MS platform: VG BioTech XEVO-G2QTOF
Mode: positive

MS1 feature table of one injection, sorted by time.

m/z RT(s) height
810.129 184 1.6e2
761.250 184 1.6e2
353.194 186 6.0e2
583.124 186 3.0e2
308.095 186 1.9e2
353.084 187 5.9e2
167.104 187 1.8e2
113.963 187 1.4e2
757.154 187 6.2e2
148.051 187 4.7e2
181.047 187 3.9e2
128.951 187 3.7e2
965.249 187 3.2e2
426.234 187 2.6e2
705.205 187 1.3e2
795.182 188 4.5e2
596.164 188 4.2e2
761.241 188 2.7e2
295.101 188 2.3e2
419.123 188 1.8e2
148.059 188 1.7e2
182.987 191 2.4e2
965.227 191 1.9e2
183.103 191 1.8e2
515.122 192 2.0e2
966.258 192 1.5e2
185.114 192 1.3e2
517.133 192 2.8e2
219.103 192 1.8e2
182.991 192 1.6e2
495.216 193 4.7e2
773.211 193 3.1e2
440.151 194 4.7e2
196.067 194 3.6e2
463.061 194 2.7e2
330.481 194 2.2e2
141.955 194 1.6e2
422.134 195 2.6e2
512.032 195 2.4e2
301.134 195 5.1e2
167.107 195 1.8e2
127.075 195 1.8e2
456.071 196 5.5e2
303.132 196 2.6e2
426.183 196 1.6e2
130.050 196 1.6e2
773.200 196 1.8e2
295.102 197 5.6e2
457.078 197 4.2e2
163.060 197 2.1e2
113.964 197 1.8e2
149.095 197 1.3e2
196.071 199 4.6e2
302.126 199 2.7e2
707.182 199 2.4e2
85.028 199 1.6e2
111.023 199 1.6e2
209.150 199 1.4e2
154.986 199 1.4e2
194.061 199 2.6e2
145.049 199 2.5e2
626.305 199 2.2e2
302.137 199 1.7e2
302.114 199 1.5e2
131.047 200 2.6e2
609.293 200 1.8e2
949.256 200 3.9e2
182.084 200 2.9e2
131.051 200 2.2e2
206.075 200 2.2e2
307.095 200 2.0e2
392.080 200 1.5e2
627.146 201 2.9e2
758.236 201 2.8e2
410.026 201 2.5e2
359.169 201 1.6e2
463.174 201 1.4e2
171.020 201 4.4e2
171.993 201 2.7e2
169.980 201 2.1e2
121.103 201 1.4e2
171.023 201 2.2e2
527.147 201 1.7e2
179.107 201 1.5e2
182.987 202 2.9e2
181.121 202 2.4e2
389.161 202 1.6e2
393.071 202 1.6e2
157.050 202 1.4e2
389.154 202 2.8e2
415.133 202 2.0e2
337.140 202 2.0e2
153.127 202 1.8e2
403.130 202 1.5e2
128.950 203 3.1e2
178.055 203 3.0e2
171.134 203 2.4e2
167.106 203 2.0e2
727.289 203 1.4e2
107.083 203 1.3e2
355.101 203 3.9e2
133.102 203 3.4e2
171.101 203 3.3e2
202.952 203 2.5e2
225.152 203 1.8e2
148.058 203 1.7e2
443.142 203 1.5e2
149.930 203 1.4e2
710.209 203 1.3e2
167.147 204 4.3e2
624.284 204 3.3e2
133.098 204 3.3e2
308.090 204 2.4e2
371.112 204 1.6e2
174.133 204 1.3e2
151.111 204 4.7e2
181.049 204 3.0e2
127.073 204 1.9e2
429.179 204 1.8e2
527.135 204 1.7e2
193.156 204 1.5e2
709.195 205 3.1e2
481.095 205 3.1e2
353.087 205 2.2e2
432.179 205 2.0e2
109.101 205 1.9e2
420.187 205 1.7e2
165.092 205 1.4e2
143.040 205 1.3e2
147.116 205 4.1e2
240.158 206 3.1e2
317.029 206 1.5e2
341.135 207 3.4e2
628.151 207 2.5e2
199.987 207 2.2e2
528.278 207 5.1e2
757.234 207 2.8e2
791.196 207 1.8e2
197.115 207 1.6e2
510.259 207 1.3e2
195.064 208 4.9e2
130.966 208 4.6e2
330.189 208 4.0e2
379.171 208 2.5e2
123.080 208 2.4e2
393.130 208 2.3e2
119.084 208 1.8e2
529.272 208 1.7e2
369.192 209 6.1e2
451.160 209 6.1e2
113.059 209 3.9e2
179.144 209 3.8e2
426.169 209 2.5e2
130.010 209 2.3e2
427.151 209 1.9e2
580.268 209 1.6e2
440.119 209 3.5e2
95.085 209 3.2e2
426.154 209 2.8e2
121.100 209 2.0e2
165.088 209 1.7e2
709.184 209 1.6e2
409.185 209 1.4e2
153.091 209 1.4e2
393.122 209 1.3e2
135.117 210 4.9e2
499.204 210 3.9e2
165.091 210 2.6e2
949.272 210 1.9e2
773.221 210 1.7e2
595.160 210 1.7e2
499.193 210 5.8e2
510.266 210 2.8e2
289.075 210 1.6e2
89.507 210 1.3e2
215.073 211 3.3e2
107.087 211 3.1e2
173.129 211 1.8e2
473.204 211 1.3e2
757.220 211 5.3e2
154.989 211 2.4e2
481.176 211 2.1e2
397.121 211 1.6e2
727.268 211 1.4e2
186.955 212 3.3e2
207.069 212 1.5e2
167.110 213 1.3e2
293.099 213 2.4e2
339.110 213 1.8e2
359.166 213 5.4e2
626.303 213 4.6e2
133.097 213 2.3e2
337.092 213 2.2e2
919.248 214 2.7e2
757.227 214 3.0e2
757.213 216 2.6e2
421.138 216 2.3e2
628.160 216 1.8e2
97.027 216 1.5e2
319.039 216 3.3e2
355.119 216 2.7e2
319.052 216 2.6e2
355.104 216 1.6e2
401.166 216 1.4e2
191.139 217 2.2e2
154.992 217 1.7e2
627.158 217 5.4e2
182.986 217 2.4e2
492.199 217 2.4e2
308.095 217 1.9e2
480.174 217 4.4e2
128.950 217 3.9e2
169.976 217 3.7e2
225.152 217 2.5e2
112.018 217 2.5e2
381.130 217 1.4e2
113.963 217 1.3e2
373.130 218 2.9e2
184.985 218 1.6e2
169.086 218 1.5e2
141.954 218 1.3e2
409.125 218 4.8e2
368.176 218 4.1e2
148.061 218 1.6e2
368.505 218 3.1e2
130.007 218 2.4e2
343.122 218 2.3e2
552.264 218 1.6e2
133.102 218 1.5e2
592.299 218 1.4e2
199.987 218 1.4e2
241.147 218 1.3e2
355.111 218 2.9e2
177.111 218 2.9e2
378.128 218 2.8e2
158.002 219 6.1e2
195.064 219 2.6e2
384.221 219 6.1e2
181.046 219 1.7e2
356.190 219 6.1e2
117.091 219 3.1e2
171.990 219 2.8e2
361.144 219 2.4e2
128.953 220 2.2e2
379.121 220 2.2e2
535.131 220 2.1e2
143.038 220 2.0e2
130.004 220 1.9e2
535.151 220 5.4e2
344.091 220 2.2e2
308.095 220 2.0e2
479.178 220 1.7e2
502.196 220 1.4e2
147.043 220 1.4e2
173.133 220 1.4e2
110.020 221 4.1e2
444.302 221 2.4e2
181.051 221 2.1e2
181.122 221 2.0e2
147.048 221 1.6e2
381.136 221 1.5e2
373.077 221 1.4e2
333.191 221 5.1e2
373.070 221 2.8e2
99.078 221 1.9e2
184.987 221 1.8e2
171.139 221 1.5e2
241.144 221 2.0e2
533.139 221 1.9e2
169.971 221 1.8e2
344.077 221 1.3e2
235.187 222 2.7e2
734.341 222 1.6e2
123.114 222 1.4e2
111.020 222 4.8e2
387.204 222 4.0e2
293.101 222 3.0e2
734.317 222 2.2e2
202.954 222 1.8e2
791.204 222 1.3e2
186.955 222 3.2e2
502.185 222 2.7e2
169.049 222 1.9e2
330.186 222 1.8e2
295.104 222 1.6e2
171.994 223 2.8e2
172.096 223 1.9e2
567.193 223 1.7e2
163.038 223 5.3e2
519.203 223 2.6e2
341.063 223 2.4e2
567.172 223 2.0e2
462.231 223 1.7e2
126.089 223 1.7e2
757.237 223 1.6e2
427.183 223 1.4e2
339.108 223 1.3e2
435.210 223 4.7e2
375.149 223 1.9e2
98.983 223 1.5e2
342.067 223 1.4e2
227.160 223 1.3e2
227.129 225 1.8e2
216.124 225 1.4e2
501.092 226 3.0e2
169.087 226 1.3e2
85.029 226 3.3e2
107.083 226 1.8e2
195.069 226 1.3e2
224.167 227 6.2e2
689.284 227 5.6e2
414.159 227 4.8e2
253.142 227 4.4e2
589.189 227 4.0e2
174.075 227 3.7e2
528.233 227 3.3e2
419.151 227 3.0e2
115.039 227 2.9e2
387.210 227 2.8e2
423.146 227 2.7e2
425.158 227 2.2e2
107.086 227 2.1e2
436.160 227 2.1e2
387.195 227 2.1e2
277.087 227 2.0e2
208.140 227 2.0e2
549.168 227 1.9e2
151.110 227 1.9e2
438.228 227 1.8e2
482.266 227 1.7e2
366.140 227 1.5e2
451.111 227 1.5e2
503.193 227 1.4e2
806.399 228 5.2e2
137.098 228 4.7e2
133.049 228 4.5e2
97.028 228 4.1e2
189.128 228 3.8e2
217.072 228 3.4e2
620.239 228 3.4e2
215.127 228 2.6e2
147.046 228 2.3e2
223.066 228 2.2e2
209.118 228 2.0e2
245.145 228 1.9e2
811.353 228 1.6e2
223.056 228 1.5e2
147.042 228 4.2e2
137.095 228 4.0e2
441.243 228 3.0e2
503.095 228 2.2e2
414.167 228 2.0e2
155.105 228 2.0e2
139.074 228 1.3e2
319.069 229 2.1e2
169.975 229 2.2e2
130.011 229 1.5e2
164.069 229 1.4e2
147.931 229 1.3e2
377.134 230 3.5e2
187.130 230 3.3e2
359.170 230 6.3e2
211.136 230 2.1e2
167.107 230 2.0e2
323.115 230 1.5e2
608.282 230 1.4e2
421.139 230 1.4e2
654.265 230 2.2e2
127.036 230 1.7e2
510.230 231 2.4e2
209.155 231 1.9e2
339.113 231 1.5e2
148.059 231 1.5e2
606.272 231 3.7e2
169.979 231 3.0e2
209.151 231 2.6e2
183.100 231 2.5e2
154.989 231 2.2e2
153.127 231 2.2e2
171.991 231 2.1e2
308.088 231 2.0e2
641.160 231 1.7e2
486.227 231 1.6e2
169.123 231 1.4e2
173.130 231 1.4e2
109.102 231 1.4e2
963.299 231 4.3e2
202.951 231 1.7e2
139.112 231 1.6e2
567.199 231 4.5e2
403.112 231 2.2e2
89.507 231 1.3e2
233.118 232 3.6e2
486.234 232 3.5e2
205.122 232 2.4e2
631.196 232 1.9e2
295.091 232 1.4e2
163.111 232 2.6e2
215.106 232 2.4e2
366.146 232 1.3e2
